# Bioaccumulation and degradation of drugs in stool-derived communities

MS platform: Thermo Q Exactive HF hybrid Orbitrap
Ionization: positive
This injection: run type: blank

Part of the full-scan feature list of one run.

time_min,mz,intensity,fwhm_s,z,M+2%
0.11,206.722,3.6e3,5,-,-
0.17,104.920,3.2e3,1,-,-
0.17,118.445,3.0e3,1,-,-
0.20,206.722,3.1e3,1,-,-
0.27,104.918,3.2e3,1,-,-
0.29,206.723,3.4e3,2,-,-
0.34,141.952,8.9e5,1,-,-
0.34,462.728,8.6e5,1,-,-
0.34,112.956,5.8e5,2,-,-
0.34,147.978,5.8e5,1,-,-
0.34,114.965,5.8e5,2,-,-
0.34,334.808,5.8e5,1,-,-
0.34,70.066,5.8e5,2,-,-
0.34,141.990,5.7e5,1,-,-
0.34,147.013,5.5e5,1,-,-
0.34,104.107,5.5e5,1,-,-
0.34,338.803,5.2e5,1,-,-
0.34,368.793,5.1e5,1,-,-
0.34,314.850,5.0e5,2,-,-
0.34,96.962,4.5e5,2,-,-
0.34,142.123,4.4e5,2,-,-
0.34,128.071,4.4e5,2,-,-
0.34,163.991,4.3e5,1,-,-
0.34,131.930,4.1e5,2,-,-
0.34,158.118,3.6e5,1,-,-
0.34,99.011,2.5e5,1,-,-
0.34,130.967,8.8e5,2,-,-
0.34,129.959,7.8e5,2,-,-
0.34,107.518,7.4e5,1,-,-
0.34,212.074,5.7e5,1,-,-
0.34,158.972,4.9e5,1,-,-
0.34,120.066,4.6e5,2,-,-
0.34,98.962,4.5e5,2,-,-
0.34,125.972,4.0e5,2,-,-
0.34,210.058,3.8e5,2,-,-
0.34,199.975,3.7e5,2,-,-
0.34,217.107,3.4e5,1,-,-
0.34,152.995,3.3e5,2,-,-
0.34,96.972,3.1e5,2,-,-
0.34,138.091,2.9e5,2,-,-
0.34,110.519,2.9e5,2,-,-
0.34,136.022,2.8e5,1,-,-
0.35,188.979,8.9e5,2,-,-
0.35,332.911,8.5e5,2,-,-
0.35,377.829,5.9e5,1,-,-
0.35,400.846,5.6e5,2,-,-
0.35,177.980,4.8e5,1,-,-
0.35,104.071,3.9e5,1,-,-
0.35,327.008,3.6e5,1,-,-
0.35,150.058,3.2e5,2,-,-
0.35,123.092,3.2e5,1,-,-
0.36,433.819,7.4e5,2,-,-
0.36,201.991,6.9e5,2,-,-
0.36,171.149,6.7e5,3,-,-
0.36,137.000,6.5e5,3,-,-
0.36,207.124,5.2e5,2,-,-
0.36,202.123,5.0e5,2,-,-
0.36,158.154,4.3e5,2,-,-
0.36,313.929,3.8e5,2,-,-
0.36,419.316,4.9e5,1,-,-
0.36,338.342,3.2e5,2,-,-
0.38,400.342,8.9e5,2,-,-
0.38,337.274,8.6e5,2,-,-
0.38,358.202,8.2e5,2,-,-
0.38,456.405,7.6e5,2,-,-
0.38,381.337,7.6e5,2,-,-
0.38,458.385,6.9e5,2,-,-
0.38,414.322,7.9e5,2,-,-
0.38,414.248,7.6e5,2,-,-
0.38,400.306,7.1e5,2,-,-
0.39,353.269,8.7e5,2,-,-
0.39,344.280,8.6e5,2,-,-
0.39,344.170,8.5e5,3,-,-
0.39,432.295,8.4e5,4,-,-
0.39,534.327,8.0e5,3,-,-
0.39,416.301,7.9e5,3,-,-
0.39,381.299,7.9e5,2,-,-
0.39,330.155,7.9e5,2,-,-
0.39,403.233,7.9e5,5,-,-
0.39,488.286,7.6e5,2,-,-
0.39,443.264,7.6e5,3,-,-
0.39,446.312,7.6e5,2,-,-
0.39,323.258,7.3e5,2,-,-
0.39,548.306,7.0e5,3,-,-
0.39,239.200,6.7e5,2,-,-
0.39,341.269,6.4e5,2,-,-
0.39,444.259,6.4e5,2,-,-
0.40,329.232,8.0e5,2,-,-
0.40,175.119,7.9e5,3,-,-
0.40,371.243,7.4e5,2,-,-
0.40,279.159,6.6e5,4,-,-
0.40,147.113,8.9e5,4,-,-
0.40,250.165,8.6e5,4,-,-
0.40,234.170,8.6e5,3,-,-
0.40,383.206,7.9e5,2,-,-
0.41,179.143,8.8e5,4,-,-
0.41,350.254,8.1e5,4,-,-
0.41,81.070,6.9e5,3,-,-
0.41,417.248,9.0e5,2,-,-
0.41,237.112,9.0e5,2,-,-
